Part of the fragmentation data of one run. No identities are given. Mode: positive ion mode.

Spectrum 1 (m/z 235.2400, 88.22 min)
m/z 104.0866: 56; 113.1274: 49; 119.0734: 72; 123.1297: 35; 124.1607: 42; 133.1404: 41; 136.1665: 466; 137.1070: 56; 154.0050: 50; 157.2014: 32; 179.2136: 83; 192.0616: 348; 193.1089: 1000; 193.9630: 207; 203.1584: 47; 206.1521: 44; 218.2547: 519.

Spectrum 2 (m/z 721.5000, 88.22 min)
m/z 184.0734: 1000; 185.0771: 77; 595.3382: 45.

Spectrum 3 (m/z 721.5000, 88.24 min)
m/z 184.0259: 532; 581.0199: 157; 595.5892: 552; 597.7524: 407; 605.1826: 189; 606.7523: 178; 635.9062: 149; 636.5187: 517; 637.4166: 158; 660.7083: 162; 661.6162: 335; 663.5636: 199; 664.5994: 210; 677.4614: 204; 686.9695: 180; 703.0590: 594; 703.9009: 1000; 704.7972: 688.

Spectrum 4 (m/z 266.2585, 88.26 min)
m/z 96.9631: 120; 124.0684: 263; 125.1170: 126; 141.1855: 574; 142.0143: 105; 155.1937: 297; 159.1652: 156; 165.1727: 416; 181.0489: 1000; 193.2077: 589; 195.2148: 676; 205.0670: 408; 207.2283: 388; 209.9953: 665; 231.2371: 118; 263.1972: 112.

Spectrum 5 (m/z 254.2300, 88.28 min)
m/z 140.1504: 1000; 142.0845: 403; 169.0845: 251; 170.0550: 149; 176.1967: 113; 198.1167: 107; 213.1620: 186; 221.2625: 487; 226.2611: 442.

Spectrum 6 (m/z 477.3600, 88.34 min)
m/z 351.4087: 44; 375.4133: 53; 379.4109: 49; 392.2157: 59; 393.1278: 120; 395.3838: 39; 407.6777: 43; 417.4044: 156; 418.2054: 49; 419.2876: 158; 420.4614: 103; 421.3794: 48; 431.5268: 45; 433.5010: 53; 441.5161: 83; 459.5641: 1000; 460.4059: 477; 461.4011: 56.

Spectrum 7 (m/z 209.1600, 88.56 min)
m/z 135.1566: 53; 149.0323: 703; 152.1729: 230; 163.0741: 50; 165.2054: 45; 167.1283: 342; 168.0406: 43; 191.0954: 1000; 192.2196: 117.

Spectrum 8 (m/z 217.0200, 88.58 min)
m/z 93.9065: 44; 111.9774: 157; 125.1208: 64; 128.1357: 87; 133.1773: 50; 141.1255: 73; 147.0315: 88; 152.9128: 46; 158.1412: 1000; 159.2067: 148; 173.2173: 659; 174.1687: 112; 176.1497: 362; 182.1692: 46; 188.0426: 94; 189.1877: 81; 196.0864: 43.

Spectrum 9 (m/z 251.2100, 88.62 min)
m/z 98.1342: 34; 124.1381: 155; 154.1955: 1000; 175.2078: 43; 180.2341: 95; 194.2339: 284; 195.0237: 53; 233.2873: 366; 234.2323: 186.

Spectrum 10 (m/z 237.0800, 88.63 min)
m/z 116.9681: 357; 134.9786: 38; 195.0361: 1000; 237.0831: 119.

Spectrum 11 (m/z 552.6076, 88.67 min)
m/z 534.8339: 1000; 535.8354: 386.

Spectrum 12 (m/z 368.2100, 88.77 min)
m/z 132.1622: 1000; 308.2494: 39; 310.2132: 33; 349.3267: 32; 350.3587: 213; 351.3428: 78.

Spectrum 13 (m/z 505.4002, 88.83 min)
m/z 221.2487: 48; 336.1163: 47; 343.2748: 65; 353.1343: 45; 362.7498: 46; 381.1939: 50; 417.7204: 48; 420.2758: 144; 421.1850: 96; 443.6626: 46; 445.4639: 217; 448.4816: 52; 462.9252: 68; 475.4625: 46; 487.5067: 1000; 488.4661: 149; 489.1706: 49; 497.0147: 62.

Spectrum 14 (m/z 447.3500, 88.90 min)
m/z 141.1884: 721; 149.1775: 96; 235.2581: 94; 289.1790: 1000; 290.2259: 32; 307.2415: 307; 361.9879: 61; 363.1958: 32; 387.3985: 33; 389.3257: 84; 403.4186: 48; 430.4612: 67; 431.2831: 510; 439.0840: 40.

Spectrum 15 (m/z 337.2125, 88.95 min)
m/z 163.1659: 41; 179.0568: 96; 182.1562: 40; 197.2198: 46; 223.1812: 65; 252.0199: 92; 253.1637: 60; 255.2480: 59; 265.3109: 79; 277.1720: 245; 278.3233: 46; 279.2205: 124; 281.3142: 48; 291.3268: 87; 309.1190: 65; 319.3773: 1000; 320.3335: 245; 322.8928: 45.

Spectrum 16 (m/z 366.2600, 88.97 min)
m/z 154.1500: 202; 240.1976: 45; 278.2858: 75; 279.1021: 146; 281.0599: 68; 285.2534: 65; 290.3230: 114; 294.3611: 46; 304.3198: 70; 305.7214: 156; 306.3459: 135; 307.2139: 143; 308.3372: 124; 309.2678: 195; 324.3456: 86; 331.3883: 82; 336.2968: 56; 348.3312: 1000.

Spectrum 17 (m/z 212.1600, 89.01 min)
m/z 97.9712: 118; 126.1071: 478; 130.1006: 38; 136.1408: 48; 141.0793: 257; 148.1120: 33; 150.1762: 52; 154.1525: 1000; 194.2221: 793; 195.1557: 208; 197.1288: 39.

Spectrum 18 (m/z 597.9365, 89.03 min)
m/z 409.2955: 113; 411.4793: 127; 439.5121: 143; 455.4842: 99; 467.5125: 99; 513.3651: 425; 534.9688: 103; 537.5447: 319; 538.5045: 270; 539.5255: 197; 540.4951: 290; 553.7039: 131; 555.4973: 133; 567.8060: 165; 579.0399: 119; 579.7895: 1000; 580.6562: 686; 581.5869: 873.

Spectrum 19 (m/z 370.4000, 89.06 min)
m/z 133.1549: 107; 227.2392: 94; 269.2259: 78; 285.0846: 379; 286.1971: 90; 289.1759: 70; 294.8171: 70; 310.2892: 360; 311.3765: 72; 312.3401: 240; 314.1580: 87; 324.1728: 112; 326.3468: 163; 328.4031: 167; 329.2306: 338; 334.1496: 77; 335.2563: 95; 353.2935: 1000.

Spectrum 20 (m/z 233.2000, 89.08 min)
m/z 136.1743: 41; 173.1674: 1000; 174.1695: 218; 175.1427: 226; 177.2098: 194; 185.2049: 41; 190.2101: 103; 217.1391: 50; 218.1565: 292.

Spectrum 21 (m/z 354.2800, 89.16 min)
m/z 103.1149: 1000; 175.1541: 595; 175.8168: 69.

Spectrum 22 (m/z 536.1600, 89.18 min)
m/z 149.0450: 381; 167.0555: 143; 221.0842: 80; 223.0636: 85; 281.0512: 543; 299.0619: 1000; 320.9196: 139; 322.9148: 62; 344.9770: 100; 358.8445: 75; 359.0288: 155; 415.0368: 546; 417.8573: 381; 434.8602: 89; 451.8625: 127; 476.7589: 98; 476.8702: 978; 503.1082: 105.

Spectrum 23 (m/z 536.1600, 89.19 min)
m/z 281.1173: 214; 475.8971: 39; 476.8126: 57; 503.2295: 385; 519.2173: 1000.

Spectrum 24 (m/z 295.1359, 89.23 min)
m/z 108.8567: 56; 123.1493: 114; 138.1641: 169; 139.1496: 201; 140.1632: 1000; 141.0840: 246; 143.1136: 51; 163.1716: 86; 169.2180: 67; 179.2185: 104; 217.7971: 46; 221.2696: 127; 235.2869: 385; 236.2269: 241; 239.2311: 201; 251.1844: 68; 254.0082: 52; 281.8324: 97.

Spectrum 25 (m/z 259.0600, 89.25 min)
m/z 69.0600: 54; 98.1198: 72; 109.0332: 69; 119.1029: 74; 120.9980: 85; 147.1464: 158; 157.1597: 150; 159.0484: 102; 162.2090: 1000; 163.1767: 159; 175.1304: 121; 188.2149: 68; 190.2195: 60; 200.2209: 350; 217.2675: 173; 217.9720: 68; 228.1382: 65; 229.1893: 418.

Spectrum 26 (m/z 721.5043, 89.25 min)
m/z 146.9807: 34; 184.0732: 1000; 185.0756: 57; 469.1975: 36; 595.3409: 36.

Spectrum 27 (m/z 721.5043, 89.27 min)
m/z 184.1141: 530; 595.5199: 495; 596.8087: 169; 597.8369: 367; 636.2344: 708; 637.0873: 285; 645.6823: 141; 660.9257: 329; 661.5929: 234; 662.7229: 158; 663.6345: 371; 676.9540: 249; 677.8052: 185; 679.5856: 191; 686.7083: 138; 703.0002: 607; 703.9028: 1000; 704.9467: 442.

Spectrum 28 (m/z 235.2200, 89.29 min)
m/z 98.1363: 45; 125.9811: 35; 138.1583: 1000; 138.9832: 116; 149.1372: 35; 150.1818: 31; 189.1528: 79; 193.1706: 785; 193.9994: 52; 207.2659: 125.

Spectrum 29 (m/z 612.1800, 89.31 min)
m/z 149.0446: 144; 221.0840: 206; 222.0846: 56; 223.0807: 103; 239.0945: 143; 241.0909: 59; 281.0509: 63; 283.0473: 61; 285.0090: 95; 287.0067: 63; 299.0613: 121; 301.0581: 111; 355.0698: 596; 356.0702: 377; 357.0674: 1000; 402.9818: 56; 417.0352: 104; 491.0520: 54.

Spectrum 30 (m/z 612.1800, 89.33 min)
m/z 221.1502: 46; 281.1248: 62; 283.3135: 76; 355.1449: 580; 356.1792: 416; 357.1723: 1000; 373.3110: 58; 527.3373: 78; 552.6391: 46; 579.2454: 81; 593.7479: 134; 594.7263: 188; 595.4344: 122.

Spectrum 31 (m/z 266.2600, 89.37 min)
m/z 94.1185: 45; 108.0805: 87; 114.1170: 42; 124.1018: 94; 127.0949: 407; 128.1212: 50; 151.1631: 675; 156.1001: 62; 168.0455: 269; 170.0994: 137; 181.1859: 341; 205.2437: 97; 206.2338: 510; 207.2393: 122; 236.2327: 37; 238.2265: 54; 248.2760: 1000; 249.3128: 378.

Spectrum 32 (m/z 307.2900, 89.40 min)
m/z 138.1334: 1000; 138.9699: 69; 156.1112: 60; 181.1317: 107; 189.1211: 35; 194.1707: 45; 197.2414: 56; 204.9017: 42; 230.7688: 58; 236.2683: 113; 251.2969: 466; 265.2766: 139; 273.1274: 43; 291.0565: 103; 300.8758: 48.

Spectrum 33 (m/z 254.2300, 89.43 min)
m/z 113.1166: 68; 136.9664: 67; 138.1669: 891; 139.1454: 591; 140.1426: 261; 156.1548: 135; 178.2231: 346; 179.2224: 310; 180.2252: 168; 193.1536: 93; 194.2392: 490; 198.1495: 39; 211.2580: 138; 212.1703: 363; 212.8629: 53; 218.1979: 51; 237.2989: 1000; 237.9861: 166.

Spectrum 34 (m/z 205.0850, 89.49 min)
m/z 136.0820: 45; 149.0025: 1000; 163.0457: 891; 164.0716: 310; 187.1807: 201.

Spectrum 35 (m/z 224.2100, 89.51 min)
m/z 110.1462: 335; 126.1212: 40; 138.1396: 1000; 142.0413: 32; 164.1722: 339; 165.2078: 38; 182.1933: 73; 183.1525: 38; 196.2002: 42; 207.1870: 160.

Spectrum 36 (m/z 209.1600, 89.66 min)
m/z 149.1625: 816; 167.0426: 438; 167.9719: 87; 191.1239: 1000.

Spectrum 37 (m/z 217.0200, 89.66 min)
m/z 98.9754: 8; 111.0443: 13; 112.0759: 6; 114.0912: 10; 130.9083: 7; 155.0701: 47; 156.1017: 7; 157.0969: 9; 157.9348: 27; 158.0126: 20; 158.9476: 49; 173.0806: 37; 174.9704: 6; 175.9853: 11; 189.0914: 7; 193.9949: 9; 217.0179: 1000.

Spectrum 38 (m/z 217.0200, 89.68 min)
m/z 89.1071: 36; 121.0832: 30; 125.0975: 69; 140.1271: 31; 142.8976: 42; 155.0664: 145; 157.2025: 1000; 158.1606: 267; 159.1189: 68; 160.0628: 78; 161.1328: 118; 163.0526: 54; 173.2144: 472; 175.1643: 276; 176.1599: 194; 198.2396: 118; 200.2247: 119.

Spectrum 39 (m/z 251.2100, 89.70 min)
m/z 98.0819: 182; 114.0673: 45; 138.1084: 189; 149.0898: 47; 149.9459: 46; 155.1648: 81; 168.2123: 34; 175.2265: 243; 187.2218: 53; 209.2124: 100; 233.2816: 1000.

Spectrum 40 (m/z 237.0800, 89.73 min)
m/z 116.9681: 347; 134.9787: 40; 195.0361: 1000; 237.0831: 115.

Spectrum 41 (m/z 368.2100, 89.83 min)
m/z 132.1315: 1000; 308.3519: 53.

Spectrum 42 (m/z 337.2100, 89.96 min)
m/z 111.1495: 112; 140.1389: 114; 152.9388: 97; 164.9618: 86; 179.2052: 218; 221.2797: 220; 223.2272: 111; 225.2472: 159; 227.2029: 79; 239.0902: 142; 249.2674: 209; 250.9977: 74; 252.1475: 117; 253.2424: 230; 277.3247: 1000; 277.9576: 80; 279.1905: 314; 332.0935: 118.

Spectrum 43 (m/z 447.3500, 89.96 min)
m/z 104.8594: 51; 149.0234: 1000; 180.0535: 59; 182.0635: 55; 234.0248: 52; 235.1416: 179; 261.1073: 60; 361.0268: 228; 400.1538: 49.

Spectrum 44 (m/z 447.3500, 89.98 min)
m/z 85.0728: 210; 141.1561: 800; 149.1512: 37; 287.2841: 38; 289.3092: 1000; 290.0411: 54; 307.3416: 376; 343.1775: 55; 362.2673: 132; 363.2151: 62; 375.1954: 35; 389.2982: 86; 405.4603: 43; 412.1207: 35; 429.4832: 409; 431.0761: 684; 432.2821: 36; 439.6684: 52.

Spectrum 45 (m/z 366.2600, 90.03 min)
m/z 92.8814: 229; 97.8926: 208; 132.1118: 250; 136.8677: 190; 138.0937: 211; 154.1203: 1000; 164.1057: 288; 166.0099: 225; 171.7987: 204; 241.0612: 247; 245.9171: 205; 268.3028: 309; 284.2904: 277; 348.2204: 324; 348.2685: 251.

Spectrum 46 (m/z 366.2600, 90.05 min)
m/z 154.1907: 142; 211.2274: 70; 221.1675: 70; 254.2531: 81; 279.0509: 116; 281.1715: 91; 282.3333: 109; 296.2487: 93; 303.2023: 73; 306.3017: 391; 307.3282: 127; 308.2870: 136; 309.2411: 218; 310.2683: 113; 320.3189: 77; 324.2323: 114; 348.3889: 1000; 349.3729: 382.

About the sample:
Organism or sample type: Homo sapiens
Mass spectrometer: LTQ Orbitrap Velos
Run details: method: lipidomics LC-MS/MS positive mode, HSS T3 column, LTQ Orbitrap Velos; material: primary human airway epithelial cells; time: 12 h; treatment: icMERS-CoV infection
Data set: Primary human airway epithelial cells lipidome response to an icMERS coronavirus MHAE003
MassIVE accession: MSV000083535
